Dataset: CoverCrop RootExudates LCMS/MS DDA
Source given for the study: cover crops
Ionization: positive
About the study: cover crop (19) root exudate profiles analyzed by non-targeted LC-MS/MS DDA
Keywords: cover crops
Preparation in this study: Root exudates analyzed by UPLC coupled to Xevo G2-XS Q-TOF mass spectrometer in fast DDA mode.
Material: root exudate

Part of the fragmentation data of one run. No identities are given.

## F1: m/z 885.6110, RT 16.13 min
Peak m/z	Rel. Int. (%)
274.1736	28
422.8586	14
442.8891	16
545.9452	12
670.0369	12
679.4197	16
707.9870	15
750.3564	14
798.8859	12
804.9423	16
857.2460	14
885.6082	100

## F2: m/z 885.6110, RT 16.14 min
Peak m/z	Rel. Int. (%)
158.0852	96
175.1229	68
297.2831	79
297.9378	71
439.7793	79
446.1645	71
448.2918	71
494.1948	64
594.8645	71
611.9116	79
616.4402	64
636.7308	71
701.0253	93
739.5028	71
766.4503	75
797.6722	68
801.5369	68
803.4714	93
870.8722	100
885.6083	79

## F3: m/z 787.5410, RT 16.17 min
Peak m/z	Rel. Int. (%)
107.9616	75
107.9655	36
115.0748	100
117.1010	36
124.0900	52
143.9580	51
175.1362	43
200.0869	36
305.1978	39
310.2164	46
447.3040	84
525.8460	46
532.8539	36
545.3574	34
563.3701	34
677.9329	39
737.4899	66
755.8405	52
758.0168	41
759.4117	39
759.5173	51
760.4936	70
764.6901	54
773.9587	44
786.0117	34
787.5478	39

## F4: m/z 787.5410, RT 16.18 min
Peak m/z	Rel. Int. (%)
115.0716	15
215.1330	26
222.1436	70
270.2829	24
313.1909	20
341.2955	36
351.2303	24
360.2469	28
362.9017	15
531.2660	23
554.3785	14
576.9472	15
601.4496	15
612.9404	17
678.4507	14
701.5123	30
714.4084	15
727.4767	16
735.5151	29
738.5042	15
773.3468	15
787.5446	100

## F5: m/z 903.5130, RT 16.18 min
Peak m/z	Rel. Int. (%)
186.1112	64
206.1329	64
234.9381	100
238.1598	79
369.1616	71
603.4183	71
612.4045	86
620.6132	93
630.8753	71
717.6049	64
793.5460	64
795.5575	71
837.1793	71
876.5840	68

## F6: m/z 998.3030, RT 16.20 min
Peak m/z	Rel. Int. (%)
149.0482	6
221.0831	6
281.0392	6
281.0553	12
295.1092	6
319.2631	5
341.0111	6
341.0239	4
355.0674	28
355.0821	18
356.0731	19
371.0990	100
371.1237	17
372.0994	12
429.0876	42
430.0841	16
430.1014	7
431.0903	4
445.1085	21
445.1275	17
446.1111	16
446.1285	5
447.1289	15
503.1120	20
519.1293	4
519.1483	5
520.1510	7
645.4165	4
829.0110	4
855.8463	8
871.9535	8
963.2240	11
964.2581	5
976.9904	10
992.3766	6
998.2949	6

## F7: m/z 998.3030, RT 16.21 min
Peak m/z	Rel. Int. (%)
281.0465	17
281.0679	4
282.0526	5
297.1037	5
323.0605	5
355.0676	28
355.0812	16
363.2174	6
369.1284	4
371.1055	100
372.1041	13
378.1166	8
389.1091	4
391.1075	5
407.7107	8
429.1062	4
430.0926	10
430.1084	5
444.8964	5
445.1329	23
446.1126	19
490.0585	7
503.0994	11
520.1571	5
651.1577	4
760.7791	5
958.9203	5
964.2770	7

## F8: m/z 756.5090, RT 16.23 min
Peak m/z	Rel. Int. (%)
81.0282	31
112.9800	28
322.1927	29
333.0825	40
392.8735	37
395.2635	35
418.1409	29
455.3445	31
483.3939	28
484.3654	46
496.3383	35
554.8597	42
611.1705	100
633.4218	31
670.4369	35
721.6274	28
722.6044	29
740.7138	28
756.5015	58

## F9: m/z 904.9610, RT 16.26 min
Peak m/z	Rel. Int. (%)
117.0908	22
337.2334	19
355.0741	45
429.0728	28
429.0948	53
504.9574	15
530.8826	17
573.9143	14
797.7432	16
858.5268	17
868.7146	14
884.5869	15
904.9634	100

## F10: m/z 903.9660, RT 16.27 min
Peak m/z	Rel. Int. (%)
107.9683	62
137.0962	62
186.1152	100
207.1058	62
309.2868	76
313.3476	86
330.8820	62
379.7397	62
539.2991	62
580.3463	90
669.4270	100
768.9858	66
876.5584	83
886.0623	69
886.5740	69

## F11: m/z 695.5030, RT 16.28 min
Peak m/z	Rel. Int. (%)
177.1198	58
203.1820	68
242.8647	58
311.3090	68
317.1564	71
400.0691	81
554.3439	94
594.3939	71
637.5267	100
678.4991	77

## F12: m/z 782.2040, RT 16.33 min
Peak m/z	Rel. Int. (%)
81.0314	47
289.1998	35
346.1006	51
379.2481	39
387.2227	37
396.9930	35
409.7667	100
464.3134	43
541.3591	49
601.5621	37
610.3596	47
612.9042	35
633.4218	37
660.9456	43
678.0112	45
742.3160	88
768.4897	47
782.2064	39

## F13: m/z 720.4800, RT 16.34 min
Peak m/z	Rel. Int. (%)
422.8831	55
435.3423	73
491.3186	100
519.3578	82
521.3254	73
569.7460	55
637.9655	61
670.1904	70
687.1220	88
697.1388	73

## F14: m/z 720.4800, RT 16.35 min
Peak m/z	Rel. Int. (%)
243.9467	79
263.0855	64
283.2677	73
461.3183	85
520.9032	100
526.3488	85
540.8307	61
551.0074	76
552.1769	64
649.5529	79
675.4379	61

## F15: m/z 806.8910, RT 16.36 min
Peak m/z	Rel. Int. (%)
173.1164	51
358.2227	80
394.1397	69
447.2913	100
453.2863	66
536.9420	77
540.8506	77
555.3740	54
583.9009	51
606.1238	60
608.4818	94
653.4332	54
737.4894	60
752.7408	57
789.7579	66

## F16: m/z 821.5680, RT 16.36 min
Peak m/z	Rel. Int. (%)
59.0493	45
283.2537	50
285.1583	48
369.0191	50
433.2909	57
450.8874	63
547.8569	60
605.5004	55
675.9850	45
680.4775	100
702.6880	83
736.5011	57
753.2229	83
816.4146	45

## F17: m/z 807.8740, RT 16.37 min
Peak m/z	Rel. Int. (%)
71.0840	9
263.1231	10
289.1948	10
403.2462	15
533.9120	11
637.5541	11
677.0511	22
685.3723	10
709.5330	15
726.9474	12
733.5027	10
745.2569	9
764.6428	15
766.9348	15
781.4387	13
788.8580	23
807.8729	100

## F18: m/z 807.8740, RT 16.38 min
Peak m/z	Rel. Int. (%)
137.1353	16
251.1970	22
558.3386	14
568.8883	14
578.3526	15
645.2271	36
675.8955	16
682.9630	45
697.4846	13
766.0324	15
771.6658	14
779.1766	15
784.6965	13
787.2748	18
789.0092	18
807.8740	100

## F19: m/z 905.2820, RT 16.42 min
Peak m/z	Rel. Int. (%)
243.9384	12
355.0775	20
420.8633	11
429.0972	51
448.0611	12
574.0727	12
748.0240	28
779.5223	15
877.5188	12
883.6005	11
900.2626	15
903.4955	14
905.2735	100

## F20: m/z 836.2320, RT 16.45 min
Peak m/z	Rel. Int. (%)
208.0456	42
209.0305	14
221.0862	22
281.0543	18
282.0504	49
283.0545	27
334.8857	20
341.0144	41
343.0092	27
355.0675	47
356.0585	16
357.0633	83
357.0760	41
357.0933	38
358.0742	38
359.0754	35
360.0771	26
360.8690	13
373.1191	14
380.1183	33
416.0295	18
429.0945	13
429.2787	13
430.0895	14
431.0823	24
447.1329	15
447.2945	15
490.0532	13
496.9665	15
507.1109	29
512.0634	15
559.5345	13
575.5229	26
627.4404	15
683.9782	16
836.2355	100

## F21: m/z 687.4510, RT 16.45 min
Peak m/z	Rel. Int. (%)
133.0928	87
168.0756	67
183.1801	100
276.9391	46
409.3542	54
619.4471	49
619.5034	49
630.4133	74
660.4140	51
685.0593	51

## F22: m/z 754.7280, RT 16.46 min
Peak m/z	Rel. Int. (%)
260.9321	39
329.0576	24
337.2267	18
397.2502	29
398.3245	18
449.8369	17
534.8469	26
547.2279	25
554.3867	40
557.1198	19
593.3802	36
621.4487	28
659.9296	18
669.4880	18
670.9382	21
696.6931	35
699.8160	27
708.5939	100
732.1280	22
733.2469	58

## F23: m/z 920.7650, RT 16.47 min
Peak m/z	Rel. Int. (%)
221.0814	69
222.0935	46
295.1111	54
582.2714	62
621.3789	51
659.9443	77
710.7275	46
744.4721	100
774.9690	62
786.5984	59
805.9569	67
836.6335	51
838.1755	51
867.5410	69
876.5797	49
880.0786	59
885.7612	59
903.8791	59
917.8215	59
920.7562	97

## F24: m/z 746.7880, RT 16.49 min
Peak m/z	Rel. Int. (%)
261.0818	72
265.1631	47
397.0975	51
417.2920	42
475.9550	100
488.3186	42
497.0670	44
507.2050	49
646.2078	58
717.6719	42
721.2426	42
728.7257	84
733.4667	63

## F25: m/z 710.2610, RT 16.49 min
Peak m/z	Rel. Int. (%)
123.0836	47
190.1259	62
224.0846	64
243.9310	49
311.2731	38
327.9761	66
354.8941	68
371.8922	38
421.0640	100
428.2743	70
438.8837	43
439.8712	59
466.9649	41
473.8450	34
488.3547	34
504.3224	49
522.4610	34
541.8400	38
619.1545	45
628.9396	36
647.9573	92
648.9332	45
669.4742	89
696.4539	49

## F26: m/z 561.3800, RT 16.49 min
Peak m/z	Rel. Int. (%)
264.9966	17
272.9450	13
273.0790	18
299.9730	13
322.9166	16
385.1948	13
439.8072	29
445.1926	18
561.3743	100

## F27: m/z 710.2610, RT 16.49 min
Peak m/z	Rel. Int. (%)
107.9730	100
216.9167	36
226.9538	41
292.9232	32
301.8949	52
352.8987	80
357.3130	36
362.9281	38
370.0422	32
370.9097	59
379.1370	52
388.9526	43
437.8443	38
447.9859	38
548.8646	34
570.7244	41
589.2068	59
645.6889	36
665.4888	79
693.4728	75
696.2025	36
697.2322	43
702.2434	39

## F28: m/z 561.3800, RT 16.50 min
Peak m/z	Rel. Int. (%)
278.1843	24
312.8572	26
478.6999	46
561.3724	100

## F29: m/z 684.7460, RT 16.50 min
Peak m/z	Rel. Int. (%)
107.9708	44
124.0860	31
131.0753	70
158.9682	33
243.9415	95
243.9549	58
250.9001	34
266.1951	100
281.0537	28
311.9387	33
345.9050	42
380.7387	47
395.1146	28
412.8804	33
429.0963	28
430.0901	30
430.9212	31
447.8976	48
551.2143	28
645.5483	61
650.3808	52
663.0594	39
672.3653	34

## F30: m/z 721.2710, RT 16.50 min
Peak m/z	Rel. Int. (%)
254.9127	42
277.1297	21
295.9363	23
296.9914	26
312.9187	21
363.9344	22
410.9929	26
439.3403	28
459.2085	23
465.3413	28
642.4431	42
643.0845	100
653.5572	34
711.9427	45
712.5484	34

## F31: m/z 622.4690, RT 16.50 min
Peak m/z	Rel. Int. (%)
209.0434	12
323.0877	6
360.2145	6
372.1736	8
509.0737	5
530.1698	6
539.5855	7
577.2170	5
580.9960	5
622.4658	100

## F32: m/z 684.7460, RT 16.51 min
Peak m/z	Rel. Int. (%)
74.0938	41
179.0547	52
226.9615	75
231.1588	50
243.9429	57
311.0042	55
328.0047	45
342.7786	100
342.8663	45
447.9925	45
476.4702	48
482.1981	55
556.7454	52
563.9112	50
638.4284	48
640.4081	43
643.5186	43
648.6232	75
654.4688	64
656.1586	73
658.2675	80
671.7783	41
672.6228	45
680.6324	73

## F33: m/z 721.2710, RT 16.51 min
Peak m/z	Rel. Int. (%)
158.9635	43
173.1186	43
243.9367	94
269.1431	38
285.0529	43
311.9445	100
313.0394	38
333.2234	38
421.2872	45
430.9447	45
475.8239	43
619.8962	47
661.5320	74
672.3295	43
705.7007	70
706.9744	57
707.4833	74
707.7091	38

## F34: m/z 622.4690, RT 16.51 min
Peak m/z	Rel. Int. (%)
172.0738	5
301.0363	12
356.9883	5
441.1057	12
517.9189	6
554.8788	9
607.4238	9
607.9303	4
610.9943	9
622.4641	100

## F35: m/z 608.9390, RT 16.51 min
Peak m/z	Rel. Int. (%)
133.9829	23
210.1417	16
210.8878	17
211.1065	34
211.1207	70
216.9123	19
218.9212	21
221.1009	23
226.9506	17
227.9535	18
256.1790	24
269.8626	19
281.0553	24
281.1853	100
281.1986	54
281.2405	33
286.1074	18
299.3028	19
336.9099	19
337.9392	21
352.9044	16
355.0755	19
357.1474	17
591.9004	36

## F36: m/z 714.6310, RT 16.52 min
Peak m/z	Rel. Int. (%)
90.9798	4
107.9737	3
177.1162	3
242.9296	3
244.9374	3
305.1619	3
335.9842	3
372.9601	4
384.8708	3
420.8898	3
445.3841	3
449.8860	3
453.8497	3
459.3319	3
611.7481	4
620.2028	6
662.7036	4
676.2226	3
686.7964	3
700.2071	3
703.8586	5
712.0082	3
714.6382	100

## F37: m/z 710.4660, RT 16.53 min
Peak m/z	Rel. Int. (%)
216.9180	3
216.9286	4
218.9148	5
226.9531	8
243.9526	11
246.9157	5
353.0577	3
354.9029	3
394.1737	4
421.8923	6
422.8826	3
430.9315	4
439.1248	3
439.1747	4
439.8665	4
439.8810	10
485.6572	3
560.9279	6
587.5844	3
626.1614	6
630.2281	4
665.4518	13
682.4896	4
694.6853	10
710.4719	100

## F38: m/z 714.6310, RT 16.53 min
Peak m/z	Rel. Int. (%)
286.9649	2
368.8519	2
376.3142	2
558.8922	2
616.5898	2
616.8298	5
624.0553	2
628.9389	2
671.4947	2
681.4709	4
686.8553	2
693.8337	2
697.4821	2
699.2058	3
701.0452	3
701.8495	3
714.6381	100

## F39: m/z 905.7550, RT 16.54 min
Peak m/z	Rel. Int. (%)
221.0872	29
288.9212	25
295.1089	39
369.1299	34
413.2472	28
418.8632	32
423.0312	25
429.0696	28
429.0913	100
470.8994	27
504.1051	25
646.4598	49
658.3939	28
686.8521	34
690.8206	39
697.7735	95
702.7782	25
769.9553	31
782.9233	25
782.9656	29
797.7998	29
818.9877	41
842.1002	56
850.4775	25
865.3661	27
891.5991	27
891.9399	28
893.7703	34

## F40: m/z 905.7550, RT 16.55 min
Peak m/z	Rel. Int. (%)
90.9742	5
106.9445	6
226.9527	11
288.9155	17
301.1347	6
304.9019	7
354.8887	5
362.9149	11
418.8831	8
430.8989	14
430.9090	30
432.8328	6
440.8716	12
498.9052	100
505.8719	5
512.9481	6
540.8553	6
549.9702	5
566.8968	47
571.8618	5
577.8577	6
622.8496	5
634.8049	10
634.8733	34
634.8911	13
635.7975	5
686.8964	10
700.7781	6
701.7964	6
701.8197	12
702.8113	6
702.8613	10
770.7474	10
796.7416	7
814.6824	5
889.8188	8
